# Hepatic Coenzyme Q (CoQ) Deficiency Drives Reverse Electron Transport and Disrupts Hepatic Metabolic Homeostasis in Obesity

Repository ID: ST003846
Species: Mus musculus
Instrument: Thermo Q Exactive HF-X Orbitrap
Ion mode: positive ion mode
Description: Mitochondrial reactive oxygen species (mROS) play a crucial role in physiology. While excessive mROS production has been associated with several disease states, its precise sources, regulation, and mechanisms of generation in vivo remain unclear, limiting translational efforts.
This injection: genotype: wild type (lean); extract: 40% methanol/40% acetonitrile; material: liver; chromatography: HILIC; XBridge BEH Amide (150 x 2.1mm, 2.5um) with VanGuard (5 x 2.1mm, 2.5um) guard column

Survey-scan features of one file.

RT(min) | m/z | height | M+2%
5.90 | 846.742 | 7.9e4 | -
5.90 | 590.859 | 7.6e4 | -
5.90 | 333.890 | 6.9e4 | -
5.90 | 530.828 | 6.6e4 | -
5.90 | 688.837 | 6.0e4 | -
5.90 | 376.826 | 5.6e4 | -
5.90 | 670.758 | 5.6e4 | -
5.90 | 668.741 | 5.5e4 | -
5.90 | 138.920 | 5.5e4 | -
5.90 | 418.894 | 5.0e4 | -
5.90 | 670.864 | 4.3e4 | -
5.90 | 112.896 | 4.0e4 | -
5.90 | 672.863 | 2.9e4 | -
5.90 | 237.137 | 2.5e4 | -
5.90 | 209.105 | 2.0e4 | -
5.92 | 710.827 | 1.2e5 | -
5.92 | 180.872 | 1.1e5 | -
5.92 | 274.853 | 1.0e5 | -
5.92 | 492.882 | 9.0e4 | -
5.92 | 318.879 | 8.4e4 | -
5.92 | 748.765 | 8.3e4 | -
5.92 | 77.927 | 6.8e4 | -
5.92 | 652.785 | 6.5e4 | -
5.92 | 388.861 | 5.7e4 | -
5.92 | 278.952 | 4.4e4 | -
5.92 | 79.990 | 3.9e4 | -
5.92 | 474.803 | 3.7e4 | -
5.92 | 122.925 | 3.5e4 | -
5.92 | 692.856 | 3.3e4 | -
5.92 | 220.902 | 3.2e4 | -
5.92 | 138.909 | 3.1e4 | -
5.92 | 396.901 | 2.5e4 | -
5.95 | 182.889 | 1.9e5 | -
5.95 | 454.833 | 1.6e5 | -
5.95 | 432.842 | 7.2e4 | -
5.95 | 554.808 | 6.8e4 | -
5.95 | 367.156 | 6.8e4 | -
5.95 | 530.819 | 4.1e4 | -
5.95 | 332.817 | 3.5e4 | -
5.95 | 212.957 | 3.2e4 | -
5.95 | 276.851 | 3.2e4 | -
5.95 | 570.764 | 2.8e4 | -
5.95 | 298.923 | 2.6e4 | -
5.95 | 221.945 | 2.6e4 | -
5.97 | 350.896 | 2.1e5 | -
5.97 | 474.910 | 1.2e5 | -
5.97 | 351.100 | 9.7e4 | -
5.97 | 314.845 | 9.7e4 | -
5.97 | 156.042 | 9.2e4 | -
5.97 | 340.882 | 8.3e4 | -
5.97 | 375.099 | 7.3e4 | -
5.97 | 409.272 | 7.3e4 | -
5.97 | 281.090 | 6.5e4 | -
5.97 | 429.241 | 6.1e4 | -
5.97 | 442.962 | 6.1e4 | -
5.97 | 334.865 | 6.0e4 | -
5.97 | 314.788 | 5.2e4 | -
5.97 | 536.836 | 5.1e4 | -
5.97 | 438.859 | 5.1e4 | -
5.97 | 313.900 | 4.6e4 | -
5.97 | 258.879 | 4.2e4 | -
5.97 | 176.933 | 3.9e4 | -
5.97 | 198.951 | 3.7e4 | -
5.97 | 411.877 | 3.5e4 | -
5.97 | 540.939 | 3.2e4 | -
5.97 | 476.908 | 3.0e4 | -
5.97 | 232.074 | 3.0e4 | -
5.97 | 514.845 | 2.9e4 | -
5.97 | 441.262 | 1.8e4 | -
5.99 | 78.956 | 1.8e5 | -
5.99 | 334.922 | 1.4e5 | -
5.99 | 252.919 | 1.4e5 | -
5.99 | 258.936 | 1.1e5 | -
5.99 | 298.814 | 9.6e4 | -
5.99 | 214.963 | 9.5e4 | -
5.99 | 114.032 | 9.2e4 | -
5.99 | 121.967 | 9.2e4 | -
5.99 | 236.888 | 6.6e4 | -
5.99 | 122.965 | 5.5e4 | -
5.99 | 298.871 | 5.4e4 | -
5.99 | 458.936 | 5.3e4 | -
5.99 | 416.868 | 4.8e4 | -
5.99 | 237.979 | 4.5e4 | -
5.99 | 201.933 | 4.1e4 | -
5.99 | 452.919 | 3.3e4 | -
5.99 | 324.908 | 3.1e4 | -
5.99 | 374.857 | 2.4e4 | -
5.99 | 210.053 | 1.9e4 | -
5.99 | 203.931 | 1.9e4 | -
6.01 | 284.973 | 1.4e5 | -
6.01 | 120.982 | 1.1e5 | -
6.01 | 138.993 | 1.0e5 | -
6.01 | 282.840 | 9.0e4 | -
6.01 | 154.942 | 6.3e4 | -
6.01 | 318.891 | 6.1e4 | -
6.01 | 200.894 | 5.7e4 | -
6.01 | 216.868 | 5.6e4 | -
6.01 | 90.056 | 5.5e4 | -
6.01 | 122.981 | 5.3e4 | -
6.01 | 140.991 | 4.5e4 | -
6.01 | 400.894 | 3.3e4 | -
6.01 | 282.897 | 3.3e4 | -
6.01 | 194.877 | 2.4e4 | -
6.01 | 316.815 | 1.6e4 | -
6.04 | 360.959 | 1.5e5 | -
6.04 | 250.942 | 9.1e4 | -
6.04 | 252.940 | 8.5e4 | -
6.04 | 203.035 | 7.6e4 | -
6.04 | 276.880 | 5.4e4 | -
6.04 | 176.023 | 4.7e4 | -
6.04 | 436.945 | 4.2e4 | -
6.04 | 307.029 | 3.1e4 | -
6.04 | 384.920 | 3.0e4 | -
6.04 | 300.842 | 2.9e4 | -
6.04 | 358.883 | 2.3e4 | -
6.04 | 378.903 | 2.2e4 | -
6.04 | 322.832 | 2.1e4 | -
6.04 | 297.926 | 2.0e4 | -
6.04 | 518.948 | 1.8e4 | -
6.04 | 219.018 | 1.8e4 | -
6.04 | 177.981 | 1.7e4 | -
6.04 | 362.957 | 1.7e4 | -
6.04 | 125.025 | 1.6e4 | -
6.06 | 318.948 | 9.8e4 | -
6.06 | 236.945 | 9.6e4 | -
6.06 | 266.866 | 7.9e4 | -
6.06 | 159.970 | 6.4e4 | -
6.06 | 302.917 | 5.4e4 | -
6.06 | 146.926 | 5.2e4 | -
6.06 | 234.870 | 5.1e4 | -
6.06 | 158.154 | 3.5e4 | -
6.06 | 161.165 | 2.8e4 | -
6.06 | 342.852 | 2.5e4 | -
6.06 | 176.128 | 2.4e4 | -
6.06 | 306.858 | 2.2e4 | -
6.06 | 188.176 | 2.2e4 | -
6.06 | 99.532 | 1.9e4 | -
6.06 | 396.930 | 1.9e4 | -
6.06 | 196.145 | 1.8e4 | -
6.06 | 166.055 | 1.6e4 | -
6.08 | 146.081 | 1.5e5 | -
6.08 | 176.983 | 2.8e4 | -
6.08 | 132.102 | 2.7e4 | -
6.08 | 166.052 | 2.5e4 | -
6.08 | 394.934 | 2.3e4 | -
6.08 | 366.813 | 2.3e4 | -
6.08 | 100.076 | 2.1e4 | -
6.08 | 382.845 | 1.9e4 | -
6.08 | 117.103 | 1.7e4 | -
6.10 | 133.960 | 9.4e4 | -
6.10 | 260.906 | 7.2e4 | -
6.10 | 220.914 | 6.6e4 | -
6.10 | 218.896 | 5.6e4 | -
6.10 | 184.920 | 4.7e4 | -
6.10 | 326.878 | 3.9e4 | -
6.10 | 178.903 | 3.4e4 | -
6.10 | 90.092 | 3.1e4 | -
6.10 | 312.931 | 2.8e4 | -
6.10 | 183.025 | 2.8e4 | -
6.10 | 220.181 | 2.5e4 | -
6.10 | 139.123 | 2.4e4 | -
6.10 | 342.909 | 2.2e4 | -
6.10 | 175.002 | 2.0e4 | -
6.10 | 222.055 | 1.9e4 | -
6.13 | 131.962 | 1.8e5 | -
6.13 | 177.007 | 1.7e5 | -
6.13 | 138.968 | 1.5e5 | -
6.13 | 237.911 | 1.3e5 | -
6.13 | 199.039 | 1.3e5 | -
6.13 | 254.072 | 1.2e5 | -
6.13 | 97.992 | 1.1e5 | -
6.13 | 116.986 | 7.8e4 | -
6.13 | 142.035 | 7.4e4 | -
6.13 | 210.899 | 6.6e4 | -
6.13 | 177.139 | 6.6e4 | -
6.13 | 274.942 | 6.2e4 | -
6.13 | 240.056 | 5.0e4 | -
6.13 | 175.986 | 4.8e4 | -
6.13 | 113.108 | 4.7e4 | -
6.13 | 241.050 | 4.4e4 | -
6.13 | 140.997 | 4.1e4 | -
6.13 | 184.046 | 3.9e4 | -
6.13 | 192.888 | 3.5e4 | -
6.13 | 139.018 | 3.5e4 | -
6.13 | 284.868 | 3.5e4 | -
6.13 | 265.887 | 3.1e4 | -
6.13 | 194.887 | 3.1e4 | -
6.13 | 144.950 | 2.9e4 | -
6.13 | 204.016 | 2.8e4 | -
6.13 | 168.150 | 2.3e4 | -
6.13 | 316.002 | 2.1e4 | -
6.13 | 145.015 | 2.0e4 | -
6.13 | 366.871 | 2.0e4 | -
6.13 | 80.989 | 1.8e4 | -
6.13 | 253.239 | 1.8e4 | -
6.13 | 202.995 | 1.8e4 | -
6.13 | 206.090 | 1.8e4 | -
6.13 | 179.118 | 1.6e4 | -
6.15 | 157.975 | 1.6e5 | -
6.15 | 276.940 | 6.2e4 | -
